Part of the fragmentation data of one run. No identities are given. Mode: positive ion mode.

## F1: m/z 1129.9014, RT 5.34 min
BIG PEAKS [>40%] at m/z 359.2950.
MID-SIZE PEAKS [10-40%] at m/z 360.2986, 341.2845.
SMALL PEAKS [<10%] at m/z 323.2738, 342.2879, 195.1384, 361.3014, 149.1327, 177.1643, 223.1695.

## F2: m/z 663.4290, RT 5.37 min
BIG PEAKS [>40%] at m/z 663.4293.
MID-SIZE PEAKS [10-40%] at m/z 229.1541.
SMALL PEAKS [<10%] at m/z 622.0339, 230.1547, 495.2741, 371.2159, 161.1304, 264.2744, 364.2560.

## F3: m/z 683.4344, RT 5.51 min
BIG PEAKS [>40%] at m/z 683.4341.
SMALL PEAKS [<10%] at m/z 375.2520, 541.3374, 681.3943.

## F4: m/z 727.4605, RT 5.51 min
BIG PEAKS [>40%] at m/z 727.4594.
SMALL PEAKS [<10%] at m/z 375.2524, 725.4260, 417.2262, 467.3158, 311.2531, 725.3707.

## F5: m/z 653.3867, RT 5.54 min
BIG PEAKS [>40%] at m/z 653.3873.
MID-SIZE PEAKS [10-40%] at m/z 337.1811, 355.1910.
SMALL PEAKS [<10%] at m/z 356.1950, 339.1879, 353.1966, 336.1770, 271.0893, 595.3827, 353.1637.

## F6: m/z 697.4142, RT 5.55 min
BIG PEAKS [>40%] at m/z 697.4127, 355.1907, 337.1810, 339.1837.
MID-SIZE PEAKS [10-40%] at m/z 299.1158, 357.1936, 338.1875, 356.1923, 341.1790, 655.3901.

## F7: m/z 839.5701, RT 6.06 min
BIG PEAKS [>40%] at m/z 839.5722.
SMALL PEAKS [<10%] at m/z 377.2617, 837.5131, 485.3210, 317.2016, 502.1570, 439.2604, 479.2649.

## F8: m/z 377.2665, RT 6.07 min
BIG PEAKS [>40%] at m/z 377.2670.
MID-SIZE PEAKS [10-40%] at m/z 337.2043, 131.0016, 319.1926, 320.2010.
SMALL PEAKS [<10%] at m/z 338.2084, 149.0172, 95.0859, 341.1943, 109.0998.

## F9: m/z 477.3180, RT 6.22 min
BIG PEAKS [>40%] at m/z 306.2798.
MID-SIZE PEAKS [10-40%] at m/z 307.2831, 477.3188.
SMALL PEAKS [<10%] at m/z 357.2813, 308.2829, 184.8882, 281.0531, 159.1156, 475.3175, 223.0591.

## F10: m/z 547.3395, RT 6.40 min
BIG PEAKS [>40%] at m/z 547.3403, 397.2721.
MID-SIZE PEAKS [10-40%] at m/z 398.2736.
SMALL PEAKS [<10%] at m/z 173.0579, 355.2636, 399.2773, 81.0695, 545.2979.

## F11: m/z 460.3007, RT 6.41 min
BIG PEAKS [>40%] at m/z 460.2997.
MID-SIZE PEAKS [10-40%] at m/z 149.1318, 225.0444, 175.1483, 243.2121.
SMALL PEAKS [<10%] at m/z 147.1164, 375.2220, 221.0527, 229.1997, 163.1475.

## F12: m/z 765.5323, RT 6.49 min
BIG PEAKS [>40%] at m/z 765.5350.
SMALL PEAKS [<10%] at m/z 464.2841, 408.3479, 339.2689, 117.9587, 201.1638.

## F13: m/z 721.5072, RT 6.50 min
BIG PEAKS [>40%] at m/z 721.5083.
SMALL PEAKS [<10%] at m/z 720.5030, 721.6612, 721.3546.

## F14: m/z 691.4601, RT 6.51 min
BIG PEAKS [>40%] at m/z 691.4606.
SMALL PEAKS [<10%] at m/z 633.4542, 689.4918, 115.9655, 254.9590, 156.9875, 236.9470, 393.3514, 321.2408, 195.9217.

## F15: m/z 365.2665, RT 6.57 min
BIG PEAKS [>40%] at m/z 337.2053, 319.1950, 365.2655.
MID-SIZE PEAKS [10-40%] at m/z 338.2078.
SMALL PEAKS [<10%] at m/z 320.2011, 121.0988, 339.2184, 363.2931, 305.2444, 355.2184.

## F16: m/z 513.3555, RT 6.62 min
BIG PEAKS [>40%] at m/z 513.3548, 397.2718.
MID-SIZE PEAKS [10-40%] at m/z 398.2752.
SMALL PEAKS [<10%] at m/z 399.2812, 142.0255, 511.3365.

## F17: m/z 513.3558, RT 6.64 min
BIG PEAKS [>40%] at m/z 397.2718, 513.3558.
MID-SIZE PEAKS [10-40%] at m/z 398.2758.
SMALL PEAKS [<10%] at m/z 399.2769, 142.0272, 511.3386, 379.2577.

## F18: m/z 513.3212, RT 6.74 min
BIG PEAKS [>40%] at m/z 511.3334.
MID-SIZE PEAKS [10-40%] at m/z 197.0815, 142.0271.
SMALL PEAKS [<10%] at m/z 95.0854, 283.2621, 130.0870, 397.2681, 429.2018, 431.2379, 101.0582.

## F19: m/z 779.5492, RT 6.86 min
BIG PEAKS [>40%] at m/z 779.5491.
SMALL PEAKS [<10%] at m/z 355.2638, 357.2822, 464.2852, 777.2617, 777.5045, 339.2621, 422.3565, 615.4485, 102.0682.

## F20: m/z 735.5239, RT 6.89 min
BIG PEAKS [>40%] at m/z 735.5226.
SMALL PEAKS [<10%] at m/z 184.0759, 185.0794, 701.4992, 633.4628, 733.4496, 733.5238, 166.0861.

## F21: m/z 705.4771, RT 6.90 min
BIG PEAKS [>40%] at m/z 705.4774.
SMALL PEAKS [<10%] at m/z 566.5398, 567.5550, 703.4777, 647.4796, 701.5014.

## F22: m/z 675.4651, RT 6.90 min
BIG PEAKS [>40%] at m/z 675.4661.
SMALL PEAKS [<10%] at m/z 672.4352, 637.4482, 161.1319, 637.3094, 672.9266, 393.0905, 672.8805, 596.3335, 581.2446.

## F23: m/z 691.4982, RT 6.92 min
BIG PEAKS [>40%] at m/z 691.4973.
MID-SIZE PEAKS [10-40%] at m/z 359.2912.
SMALL PEAKS [<10%] at m/z 323.2709, 689.5112, 357.2803, 321.2395, 341.2816, 321.2091, 688.4832, 689.4382.

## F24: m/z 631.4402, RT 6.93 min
BIG PEAKS [>40%] at m/z 631.4411.
MID-SIZE PEAKS [10-40%] at m/z 629.4302.
SMALL PEAKS [<10%] at m/z 313.2047, 331.2165, 301.2113, 295.1949, 140.0673, 628.4033, 357.2811, 332.2152.

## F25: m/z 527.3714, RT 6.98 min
BIG PEAKS [>40%] at m/z 527.3708, 397.2714.
MID-SIZE PEAKS [10-40%] at m/z 398.2754, 287.1140, 525.3506, 439.3183.
SMALL PEAKS [<10%] at m/z 283.2646, 401.3028, 440.3227, 525.2694.

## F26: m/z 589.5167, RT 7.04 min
BIG PEAKS [>40%] at m/z 589.5171.
MID-SIZE PEAKS [10-40%] at m/z 334.2413, 587.4246, 587.5508, 366.2642, 558.0113, 348.2599, 124.0057, 352.2525.
SMALL PEAKS [<10%] at m/z 142.9384.

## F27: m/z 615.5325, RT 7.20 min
BIG PEAKS [>40%] at m/z 615.5320, 613.4435.
MID-SIZE PEAKS [10-40%] at m/z 357.2795.
SMALL PEAKS [<10%] at m/z 612.4310, 358.2806, 327.2659, 333.2787, 355.2655, 597.4616, 161.1315.

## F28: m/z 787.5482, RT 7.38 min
BIG PEAKS [>40%] at m/z 787.5478.
MID-SIZE PEAKS [10-40%] at m/z 486.2708, 357.2811, 785.5383.
SMALL PEAKS [<10%] at m/z 299.1906, 184.0742, 413.2576, 527.2949, 487.2709, 616.4628.

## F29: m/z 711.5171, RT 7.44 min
BIG PEAKS [>40%] at m/z 711.5190.
MID-SIZE PEAKS [10-40%] at m/z 337.2387, 709.5021.
SMALL PEAKS [<10%] at m/z 338.2394, 357.2789, 708.5743, 164.9208, 317.2479, 709.4501, 696.5912.

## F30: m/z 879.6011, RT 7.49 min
BIG PEAKS [>40%] at m/z 879.6011.
SMALL PEAKS [<10%] at m/z 877.5903, 197.0803, 548.3279, 312.3051, 876.5973, 237.1156, 429.3086, 217.1066, 306.3178.

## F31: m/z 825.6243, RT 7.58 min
BIG PEAKS [>40%] at m/z 397.3101.
MID-SIZE PEAKS [10-40%] at m/z 398.3156, 357.2800.
SMALL PEAKS [<10%] at m/z 771.5995, 397.2667, 823.5704, 358.2806, 688.6190, 145.1015, 289.2181.

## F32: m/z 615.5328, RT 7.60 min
BIG PEAKS [>40%] at m/z 615.5319.
MID-SIZE PEAKS [10-40%] at m/z 613.4424.
SMALL PEAKS [<10%] at m/z 333.2762, 335.2218, 305.2440, 337.2361, 597.4504, 334.2777, 612.4376, 309.2528.

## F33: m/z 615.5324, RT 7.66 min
BIG PEAKS [>40%] at m/z 615.5322.
MID-SIZE PEAKS [10-40%] at m/z 329.2433, 613.4427, 333.2769.
SMALL PEAKS [<10%] at m/z 337.2354, 330.2462, 335.2192, 355.0695, 356.0694, 334.2790.

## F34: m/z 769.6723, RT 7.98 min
BIG PEAKS [>40%] at m/z 769.6737.
MID-SIZE PEAKS [10-40%] at m/z 179.0005, 194.9958, 164.9856, 229.0007, 435.2835, 197.0123, 357.2796.
SMALL PEAKS [<10%] at m/z 198.9936, 180.9807.

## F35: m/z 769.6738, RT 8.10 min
BIG PEAKS [>40%] at m/z 769.6730.
MID-SIZE PEAKS [10-40%] at m/z 179.0010, 194.9957, 210.9919, 164.9882, 180.9802, 213.0081, 281.1051, 197.0096, 214.9893.

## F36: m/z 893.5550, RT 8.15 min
BIG PEAKS [>40%] at m/z 539.2430, 540.2435.
MID-SIZE PEAKS [10-40%] at m/z 893.5579, 615.2551.
SMALL PEAKS [<10%] at m/z 891.6684, 615.5328, 616.2556, 541.2497, 583.2269, 584.2356.

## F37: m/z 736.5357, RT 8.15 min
BIG PEAKS [>40%] at m/z 736.5317.
MID-SIZE PEAKS [10-40%] at m/z 184.0718, 554.5192.
SMALL PEAKS [<10%] at m/z 733.5254, 734.5833, 572.5233, 419.2601, 555.5129, 569.5223, 282.2832.

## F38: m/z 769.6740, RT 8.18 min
BIG PEAKS [>40%] at m/z 769.6729.
MID-SIZE PEAKS [10-40%] at m/z 179.0010, 229.0027, 194.9978, 599.4666, 197.0109.
SMALL PEAKS [<10%] at m/z 210.9888, 358.2828, 357.2811, 213.0060.

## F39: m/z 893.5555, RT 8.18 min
BIG PEAKS [>40%] at m/z 539.2399.
MID-SIZE PEAKS [10-40%] at m/z 540.2441, 893.5539, 615.2586, 541.2454, 616.2531.
SMALL PEAKS [<10%] at m/z 615.5316, 891.5891, 616.5339, 891.6729.

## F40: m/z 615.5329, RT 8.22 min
BIG PEAKS [>40%] at m/z 615.5324.
MID-SIZE PEAKS [10-40%] at m/z 333.2769.
SMALL PEAKS [<10%] at m/z 305.2462, 334.2794, 613.4417, 337.2354, 388.2433, 539.9965, 335.2252, 558.0114.

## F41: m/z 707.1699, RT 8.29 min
BIG PEAKS [>40%] at m/z 707.1667.
MID-SIZE PEAKS [10-40%] at m/z 184.0744.
SMALL PEAKS [<10%] at m/z 705.5071, 355.0637, 223.0622, 187.0363, 358.0688, 355.2593, 428.2853, 133.0995.

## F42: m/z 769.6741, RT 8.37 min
BIG PEAKS [>40%] at m/z 769.6741.
MID-SIZE PEAKS [10-40%] at m/z 179.0003, 194.9972, 213.0085, 229.0020.
SMALL PEAKS [<10%] at m/z 164.9859, 180.0010, 435.2799, 214.9829, 249.0774.

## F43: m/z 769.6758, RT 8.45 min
BIG PEAKS [>40%] at m/z 769.6755.
MID-SIZE PEAKS [10-40%] at m/z 179.0009, 194.9956, 229.0014, 197.0115, 180.9815, 210.9933, 214.9888.
SMALL PEAKS [<10%] at m/z 435.2760, 164.9833.

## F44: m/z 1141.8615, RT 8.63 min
BIG PEAKS [>40%] at m/z 357.2790.
MID-SIZE PEAKS [10-40%] at m/z 358.2832, 713.5509.
SMALL PEAKS [<10%] at m/z 731.5599, 339.2674, 714.5564, 732.5649, 359.2856, 375.2906, 1123.8402.

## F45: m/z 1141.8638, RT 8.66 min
BIG PEAKS [>40%] at m/z 357.2791.
MID-SIZE PEAKS [10-40%] at m/z 358.2841, 713.5497.
SMALL PEAKS [<10%] at m/z 731.5620, 339.2691, 359.2863, 714.5574, 732.5663, 375.2917, 1141.8628.

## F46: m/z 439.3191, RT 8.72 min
BIG PEAKS [>40%] at m/z 173.0206.
MID-SIZE PEAKS [10-40%] at m/z 439.3157, 437.3898, 437.2307, 174.0234.
SMALL PEAKS [<10%] at m/z 147.1191, 219.0956, 436.3956, 123.0425, 211.0906.

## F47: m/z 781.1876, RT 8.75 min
BIG PEAKS [>40%] at m/z 781.1865.
SMALL PEAKS [<10%] at m/z 357.0683, 355.0704, 356.0712, 299.0631, 223.0642, 285.0091, 373.0973, 358.0708, 301.0587.

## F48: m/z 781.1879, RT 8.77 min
BIG PEAKS [>40%] at m/z 781.1874.
MID-SIZE PEAKS [10-40%] at m/z 355.0720.
SMALL PEAKS [<10%] at m/z 357.0670, 356.0710, 223.0645, 281.0475, 343.0178, 300.0634, 225.0578, 373.0983.

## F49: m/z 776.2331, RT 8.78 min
BIG PEAKS [>40%] at m/z 355.0704.
MID-SIZE PEAKS [10-40%] at m/z 356.0684, 359.0297, 371.1021, 429.0913, 299.0603, 341.0188, 223.0638, 357.0690, 281.0498.

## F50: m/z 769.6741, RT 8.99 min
BIG PEAKS [>40%] at m/z 769.6748.
MID-SIZE PEAKS [10-40%] at m/z 179.0012, 197.0130, 194.9971, 229.0025, 213.0064, 210.9906.
SMALL PEAKS [<10%] at m/z 198.9897, 164.9845, 180.9814.

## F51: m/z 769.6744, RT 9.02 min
BIG PEAKS [>40%] at m/z 769.6730.
MID-SIZE PEAKS [10-40%] at m/z 179.0010, 194.9955, 229.0030, 213.0071, 197.0119, 180.0023, 180.9821, 164.9852.
SMALL PEAKS [<10%] at m/z 210.9917.

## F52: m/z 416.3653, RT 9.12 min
BIG PEAKS [>40%] at m/z 151.0755.
MID-SIZE PEAKS [10-40%] at m/z 416.3661, 191.1065, 150.0672, 152.0808.
SMALL PEAKS [<10%] at m/z 177.0912, 122.0723, 164.0840, 123.0795, 192.1102.

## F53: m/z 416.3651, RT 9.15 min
BIG PEAKS [>40%] at m/z 151.0751.
MID-SIZE PEAKS [10-40%] at m/z 416.3644, 150.0675, 191.1065, 152.0806.
SMALL PEAKS [<10%] at m/z 177.0901, 123.0801, 164.0828, 135.0798, 163.0756.

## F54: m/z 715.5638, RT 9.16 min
BIG PEAKS [>40%] at m/z 357.2793.
MID-SIZE PEAKS [10-40%] at m/z 358.2825, 355.2674.
SMALL PEAKS [<10%] at m/z 339.1677, 497.2865, 161.1342, 339.2717, 195.1382, 309.2592, 221.1528.

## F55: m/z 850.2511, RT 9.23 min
BIG PEAKS [>40%] at m/z 355.0704.
MID-SIZE PEAKS [10-40%] at m/z 356.0711, 371.1021, 359.0289, 357.0689, 223.0636, 299.0634, 341.0171, 281.0516, 429.0879.

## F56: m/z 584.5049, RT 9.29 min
BIG PEAKS [>40%] at m/z 306.2796, 304.2639.
MID-SIZE PEAKS [10-40%] at m/z 558.0167, 324.2899, 265.2546, 307.2829, 247.2428, 305.2679.
SMALL PEAKS [<10%] at m/z 283.2624, 325.2936.

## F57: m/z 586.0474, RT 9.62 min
BIG PEAKS [>40%] at m/z 306.2798.
MID-SIZE PEAKS [10-40%] at m/z 558.0159, 324.2895, 307.2836.
SMALL PEAKS [<10%] at m/z 586.0471, 325.2960, 308.2866, 413.9781, 566.5479, 393.9708.

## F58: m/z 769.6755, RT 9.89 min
BIG PEAKS [>40%] at m/z 769.6758.
MID-SIZE PEAKS [10-40%] at m/z 194.9975, 229.0024, 179.0003, 213.0097, 164.9851.
SMALL PEAKS [<10%] at m/z 263.0984, 214.9859, 197.0092, 449.2952.

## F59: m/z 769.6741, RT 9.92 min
BIG PEAKS [>40%] at m/z 769.6771.
MID-SIZE PEAKS [10-40%] at m/z 194.9965, 179.0005, 197.0109, 229.0034, 180.9808.
SMALL PEAKS [<10%] at m/z 164.9896, 210.9894, 198.9921, 213.0062.

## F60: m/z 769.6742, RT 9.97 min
BIG PEAKS [>40%] at m/z 769.6742, 179.0017.
MID-SIZE PEAKS [10-40%] at m/z 194.9970, 197.0133, 229.0012, 213.0079, 210.9921, 164.9857.
SMALL PEAKS [<10%] at m/z 214.9866, 180.9810.

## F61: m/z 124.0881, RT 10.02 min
BIG PEAKS [>40%] at m/z 124.0884.
MID-SIZE PEAKS [10-40%] at m/z 122.0972, 83.0627, 107.0689, 121.0889.
SMALL PEAKS [<10%] at m/z 79.0560, 106.0676, 120.0825, 77.0406, 116.9730.
